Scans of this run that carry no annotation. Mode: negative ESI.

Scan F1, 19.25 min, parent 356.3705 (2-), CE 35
m/z 286.402; y 0.150
m/z 304.935; y 0.232
m/z 320.885; y 0.123
m/z 321.387; y 0.248
m/z 321.885; y 0.207
m/z 330.892; y 0.131
m/z 330.915; y 1.000
m/z 330.936; y 0.155
m/z 343.380; y 0.216
m/z 348.926; y 0.141

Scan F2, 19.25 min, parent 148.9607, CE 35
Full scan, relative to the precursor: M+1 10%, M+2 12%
m/z 74.993; y 0.556
m/z 75.993; y 0.013
m/z 106.040; y 0.018
m/z 148.961; y 1.000

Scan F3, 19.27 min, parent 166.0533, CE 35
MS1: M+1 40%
m/z 74.992; y 0.037
m/z 79.956; y 0.507
m/z 80.964; y 0.034
m/z 81.045; y 0.036
m/z 82.040; y 0.036
m/z 97.039; y 0.042
m/z 109.039; y 0.022
m/z 124.050; y 0.051
m/z 139.050; y 0.025
m/z 166.053; y 1.000

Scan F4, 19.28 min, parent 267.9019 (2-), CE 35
m/z 166.053; y 0.167
m/z 219.881; y 0.132
m/z 219.893; y 0.196
m/z 228.933; y 0.441
m/z 229.433; y 0.114
m/z 241.922; y 1.000
m/z 242.424; y 0.380
m/z 254.912; y 0.189
m/z 285.944; y 0.144
m/z 293.921; y 0.168

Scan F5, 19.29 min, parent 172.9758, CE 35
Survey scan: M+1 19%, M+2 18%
m/z 65.013; y 0.039
m/z 74.993; y 0.506
m/z 90.970; y 0.123
m/z 132.056; y 0.085
m/z 132.983; y 1.000
m/z 133.984; y 0.033
m/z 146.035; y 0.077
m/z 154.947; y 0.069
m/z 154.959; y 0.207
m/z 172.976; y 0.912

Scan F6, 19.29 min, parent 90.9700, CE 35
m/z 50.002; y 0.038
m/z 59.028; y 0.007
m/z 59.938; y 0.007
m/z 59.966; y 0.017
m/z 62.968; y 0.007
m/z 64.018; y 0.009
m/z 64.020; y 0.009
m/z 74.989; y 0.081
m/z 82.993; y 0.008
m/z 90.970; y 1.000

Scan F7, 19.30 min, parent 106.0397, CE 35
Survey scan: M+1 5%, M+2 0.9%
m/z 64.018; y 0.125
m/z 65.013; y 0.154
m/z 88.001; y 0.008
m/z 106.040; y 1.000

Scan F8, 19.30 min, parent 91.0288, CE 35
m/z 50.002; y 0.245
m/z 59.901; y 0.027
m/z 64.018; y 0.078
m/z 74.990; y 0.451
m/z 91.029; y 1.000

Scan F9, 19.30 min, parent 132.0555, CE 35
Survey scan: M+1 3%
m/z 50.002; y 0.044
m/z 64.018; y 0.065
m/z 65.013; y 0.117
m/z 67.029; y 0.681
m/z 74.993; y 0.156
m/z 77.013; y 0.030
m/z 81.045; y 0.184
m/z 91.029; y 1.000
m/z 105.045; y 0.283
m/z 132.056; y 0.830

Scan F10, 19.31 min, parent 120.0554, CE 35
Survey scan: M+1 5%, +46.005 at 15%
m/z 54.931; y 0.010
m/z 56.017; y 0.009
m/z 65.013; y 0.049
m/z 77.013; y 0.013
m/z 79.029; y 0.035
m/z 93.008; y 0.022
m/z 94.992; y 0.061
m/z 105.032; y 0.016
m/z 107.076; y 0.009
m/z 120.056; y 1.000

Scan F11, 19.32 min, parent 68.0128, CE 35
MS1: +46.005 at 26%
m/z 50.002; y 0.392
m/z 65.997; y 0.029
m/z 68.013; y 1.000

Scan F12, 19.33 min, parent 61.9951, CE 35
m/z 60.992; y 0.007
m/z 61.987; y 1.000
m/z 61.995; y 0.458

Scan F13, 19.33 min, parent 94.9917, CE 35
m/z 76.969; y 1.000
m/z 94.992; y 0.446

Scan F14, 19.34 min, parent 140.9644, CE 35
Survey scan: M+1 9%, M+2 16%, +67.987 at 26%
m/z 63.961; y 0.056
m/z 74.993; y 1.000
m/z 140.965; y 0.023

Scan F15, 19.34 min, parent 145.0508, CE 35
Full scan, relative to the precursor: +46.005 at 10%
m/z 64.018; y 0.058
m/z 65.013; y 0.048
m/z 77.013; y 0.112
m/z 78.951; y 0.040
m/z 78.981; y 0.060
m/z 78.995; y 0.053
m/z 118.040; y 1.000
m/z 118.109; y 0.042
m/z 145.051; y 0.466

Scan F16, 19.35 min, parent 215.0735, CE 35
m/z 65.957; y 0.108
m/z 66.965; y 0.191
m/z 93.053; y 0.041
m/z 144.000; y 0.052
m/z 147.100; y 0.081
m/z 148.961; y 0.220
m/z 149.115; y 0.125
m/z 174.940; y 0.057
m/z 192.951; y 0.041
m/z 215.074; y 1.000

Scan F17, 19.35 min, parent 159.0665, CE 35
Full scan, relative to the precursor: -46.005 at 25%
m/z 65.013; y 0.512
m/z 74.993; y 0.962
m/z 76.990; y 0.204
m/z 78.918; y 0.961
m/z 93.053; y 0.199
m/z 106.040; y 1.000
m/z 118.040; y 0.266
m/z 119.048; y 0.205
m/z 132.056; y 0.598
m/z 159.067; y 0.877

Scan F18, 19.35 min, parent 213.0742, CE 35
m/z 63.961; y 0.101
m/z 64.969; y 0.211
m/z 92.049; y 0.032
m/z 93.053; y 0.036
m/z 136.043; y 0.027
m/z 141.001; y 0.039
m/z 142.004; y 0.045
m/z 147.100; y 0.073
m/z 149.116; y 0.121
m/z 213.078; y 1.000

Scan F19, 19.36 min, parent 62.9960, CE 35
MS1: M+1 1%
m/z 60.992; y 0.006
m/z 62.996; y 1.000

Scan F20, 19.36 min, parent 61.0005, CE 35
m/z 60.992; y 1.000

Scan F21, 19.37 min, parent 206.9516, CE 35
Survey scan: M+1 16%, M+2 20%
m/z 74.993; y 0.012
m/z 132.983; y 0.069
m/z 188.941; y 0.006
m/z 206.952; y 1.000

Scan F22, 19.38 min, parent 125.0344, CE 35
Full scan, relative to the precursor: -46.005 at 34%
m/z 67.029; y 0.663
m/z 72.901; y 0.469
m/z 72.916; y 0.484
m/z 88.122; y 0.386
m/z 125.034; y 1.000

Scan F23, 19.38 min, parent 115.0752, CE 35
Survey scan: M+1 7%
m/z 59.013; y 0.053
m/z 71.013; y 0.050
m/z 71.049; y 0.154
m/z 73.040; y 0.264
m/z 74.993; y 0.549
m/z 115.075; y 1.000

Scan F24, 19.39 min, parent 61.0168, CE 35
m/z 60.992; y 1.000

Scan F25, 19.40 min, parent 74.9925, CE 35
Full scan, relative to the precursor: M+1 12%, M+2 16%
m/z 74.993; y 1.000

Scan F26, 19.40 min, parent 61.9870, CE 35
m/z 60.992; y 0.009
m/z 61.987; y 1.000
m/z 61.995; y 0.463

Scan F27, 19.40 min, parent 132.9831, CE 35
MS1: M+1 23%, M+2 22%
m/z 65.013; y 0.018
m/z 74.993; y 0.087
m/z 91.029; y 0.020
m/z 93.000; y 0.033
m/z 105.044; y 0.007
m/z 106.040; y 0.022
m/z 132.983; y 1.000

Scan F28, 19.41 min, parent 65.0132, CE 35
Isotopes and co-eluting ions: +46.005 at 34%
m/z 64.005; y 0.022
m/z 64.969; y 0.007
m/z 65.013; y 1.000

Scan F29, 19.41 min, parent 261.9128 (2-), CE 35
m/z 60.992; y 0.222
m/z 74.993; y 0.303
m/z 215.937; y 0.208
m/z 235.933; y 0.412
m/z 244.939; y 0.375
m/z 257.929; y 1.000
m/z 258.429; y 0.414
m/z 261.913; y 0.634
m/z 270.918; y 0.426
m/z 271.419; y 0.331

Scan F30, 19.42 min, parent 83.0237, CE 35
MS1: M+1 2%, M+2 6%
m/z 65.013; y 0.017
m/z 65.997; y 0.007
m/z 83.024; y 1.000

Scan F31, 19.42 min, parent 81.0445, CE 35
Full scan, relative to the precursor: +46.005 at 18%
m/z 64.018; y 0.043
m/z 65.013; y 0.142
m/z 66.023; y 0.008
m/z 73.030; y 0.007
m/z 78.999; y 0.007
m/z 81.045; y 1.000

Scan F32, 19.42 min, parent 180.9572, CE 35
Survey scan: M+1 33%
m/z 74.993; y 1.000
m/z 140.965; y 0.455
m/z 158.975; y 0.159
m/z 180.957; y 0.039

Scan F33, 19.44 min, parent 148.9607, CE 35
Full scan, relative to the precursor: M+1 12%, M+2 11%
m/z 74.993; y 0.576
m/z 75.993; y 0.013
m/z 90.970; y 0.013
m/z 106.040; y 0.020
m/z 148.961; y 1.000

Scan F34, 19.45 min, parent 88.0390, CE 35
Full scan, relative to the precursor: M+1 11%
m/z 53.989; y 0.092
m/z 55.071; y 0.096
m/z 88.039; y 1.000

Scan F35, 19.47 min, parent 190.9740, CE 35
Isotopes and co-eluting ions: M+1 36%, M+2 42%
m/z 74.993; y 0.005
m/z 76.990; y 0.005
m/z 90.970; y 0.031
m/z 108.056; y 0.006
m/z 132.983; y 0.018
m/z 134.981; y 0.007
m/z 150.958; y 0.025
m/z 164.938; y 0.074
m/z 190.974; y 1.000

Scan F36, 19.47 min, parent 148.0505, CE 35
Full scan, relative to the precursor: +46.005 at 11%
m/z 65.013; y 0.100
m/z 65.997; y 0.072
m/z 67.029; y 0.030
m/z 74.993; y 1.000
m/z 92.049; y 0.078
m/z 105.045; y 0.029
m/z 106.040; y 0.111
m/z 121.039; y 0.084
m/z 146.097; y 0.070
m/z 148.051; y 0.357

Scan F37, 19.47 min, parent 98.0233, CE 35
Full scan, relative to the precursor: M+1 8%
m/z 70.028; y 0.029
m/z 71.100; y 0.023
m/z 72.104; y 0.025
m/z 78.873; y 0.025
m/z 98.023; y 1.000

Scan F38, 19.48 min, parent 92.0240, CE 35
m/z 50.002; y 0.057
m/z 51.006; y 0.023
m/z 65.013; y 1.000
m/z 92.024; y 0.638

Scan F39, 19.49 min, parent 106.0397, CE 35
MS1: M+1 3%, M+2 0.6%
m/z 64.018; y 0.105
m/z 65.013; y 0.149
m/z 76.967; y 0.006
m/z 79.029; y 0.012
m/z 92.927; y 0.006
m/z 106.040; y 1.000

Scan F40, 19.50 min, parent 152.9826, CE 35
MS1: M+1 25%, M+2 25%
m/z 65.997; y 0.019
m/z 68.981; y 0.021
m/z 74.993; y 0.130
m/z 78.958; y 0.044
m/z 82.029; y 0.032
m/z 111.019; y 0.023
m/z 111.055; y 0.020
m/z 134.959; y 0.057
m/z 150.958; y 0.021
m/z 152.982; y 1.000

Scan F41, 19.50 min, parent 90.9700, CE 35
m/z 50.002; y 0.061
m/z 52.950; y 0.007
m/z 53.989; y 0.006
m/z 64.018; y 0.009
m/z 65.013; y 0.010
m/z 74.990; y 0.094
m/z 90.970; y 1.000

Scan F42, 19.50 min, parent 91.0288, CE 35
m/z 50.002; y 0.286
m/z 56.934; y 0.020
m/z 59.966; y 0.039
m/z 64.018; y 0.050
m/z 74.990; y 0.305
m/z 91.029; y 1.000

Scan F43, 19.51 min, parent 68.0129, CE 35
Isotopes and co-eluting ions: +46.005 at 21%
m/z 50.002; y 0.380
m/z 65.997; y 0.028
m/z 68.013; y 1.000

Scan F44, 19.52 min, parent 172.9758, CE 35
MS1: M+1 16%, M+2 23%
m/z 65.013; y 0.064
m/z 74.993; y 0.516
m/z 90.970; y 0.152
m/z 131.081; y 0.051
m/z 132.056; y 0.090
m/z 132.983; y 1.000
m/z 146.035; y 0.092
m/z 154.947; y 0.073
m/z 154.959; y 0.189
m/z 172.976; y 0.932

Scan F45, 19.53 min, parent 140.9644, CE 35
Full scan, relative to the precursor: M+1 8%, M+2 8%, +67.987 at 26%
m/z 63.961; y 0.050
m/z 74.993; y 1.000
m/z 75.993; y 0.021

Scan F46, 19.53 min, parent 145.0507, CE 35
m/z 64.018; y 0.071
m/z 65.013; y 0.058
m/z 77.013; y 0.117
m/z 118.040; y 1.000
m/z 145.051; y 0.464

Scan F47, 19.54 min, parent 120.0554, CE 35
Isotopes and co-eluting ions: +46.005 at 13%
m/z 54.038; y 0.010
m/z 65.013; y 0.055
m/z 69.980; y 0.008
m/z 79.029; y 0.034
m/z 92.024; y 0.011
m/z 93.008; y 0.029
m/z 94.992; y 0.053
m/z 105.032; y 0.016
m/z 115.903; y 0.010
m/z 120.056; y 1.000

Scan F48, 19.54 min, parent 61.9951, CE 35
m/z 60.992; y 0.006
m/z 61.987; y 1.000
m/z 61.995; y 0.460

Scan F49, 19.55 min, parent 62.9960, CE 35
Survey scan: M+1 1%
m/z 60.992; y 0.007
m/z 62.996; y 1.000

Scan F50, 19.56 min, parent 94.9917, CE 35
m/z 76.969; y 1.000
m/z 94.992; y 0.466

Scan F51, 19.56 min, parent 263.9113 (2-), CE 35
m/z 215.937; y 0.498
m/z 218.265; y 0.413
m/z 224.942; y 0.694
m/z 237.921; y 0.299
m/z 237.932; y 1.000
m/z 250.412; y 0.315
m/z 250.909; y 0.435
m/z 250.922; y 0.632
m/z 259.927; y 0.469
m/z 263.912; y 0.294

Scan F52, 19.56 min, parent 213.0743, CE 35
m/z 63.961; y 0.100
m/z 64.969; y 0.201
m/z 92.049; y 0.033
m/z 93.053; y 0.032
m/z 136.043; y 0.028
m/z 141.001; y 0.035
m/z 142.004; y 0.048
m/z 147.100; y 0.079
m/z 149.115; y 0.126
m/z 213.078; y 1.000

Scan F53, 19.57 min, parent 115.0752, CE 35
m/z 66.885; y 0.041
m/z 71.013; y 0.104
m/z 71.049; y 0.141
m/z 73.037; y 0.033
m/z 73.039; y 0.183
m/z 74.993; y 0.467
m/z 108.086; y 0.035
m/z 115.075; y 1.000

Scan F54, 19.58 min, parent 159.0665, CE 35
m/z 65.013; y 0.563
m/z 74.993; y 0.923
m/z 76.990; y 0.167
m/z 78.918; y 0.977
m/z 93.053; y 0.167
m/z 106.040; y 1.000
m/z 118.040; y 0.293
m/z 119.048; y 0.202
m/z 132.056; y 0.605
m/z 159.067; y 0.727

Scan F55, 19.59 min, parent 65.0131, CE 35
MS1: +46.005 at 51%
m/z 64.005; y 0.024
m/z 65.013; y 1.000

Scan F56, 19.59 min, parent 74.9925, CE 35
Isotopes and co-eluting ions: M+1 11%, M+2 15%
m/z 74.993; y 1.000

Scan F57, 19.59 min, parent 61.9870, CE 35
m/z 60.992; y 0.008
m/z 61.987; y 1.000
m/z 61.995; y 0.460

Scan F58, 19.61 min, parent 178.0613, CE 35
m/z 61.987; y 1.000
m/z 82.040; y 0.565
m/z 95.024; y 0.449
m/z 109.039; y 0.926
m/z 119.024; y 0.541
m/z 136.051; y 0.558
m/z 137.940; y 0.406
m/z 148.051; y 0.515
m/z 151.050; y 0.975
m/z 178.061; y 0.705

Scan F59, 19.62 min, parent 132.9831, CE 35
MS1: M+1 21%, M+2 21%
m/z 65.013; y 0.019
m/z 74.993; y 0.084
m/z 91.029; y 0.022
m/z 93.000; y 0.027
m/z 106.040; y 0.020
m/z 132.983; y 1.000

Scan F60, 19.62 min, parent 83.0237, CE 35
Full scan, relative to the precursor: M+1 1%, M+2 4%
m/z 56.000; y 0.006
m/z 65.013; y 0.018
m/z 83.024; y 1.000

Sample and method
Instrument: Q Exactive
Method: HILIC negative mode DDA
Run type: blank
Study: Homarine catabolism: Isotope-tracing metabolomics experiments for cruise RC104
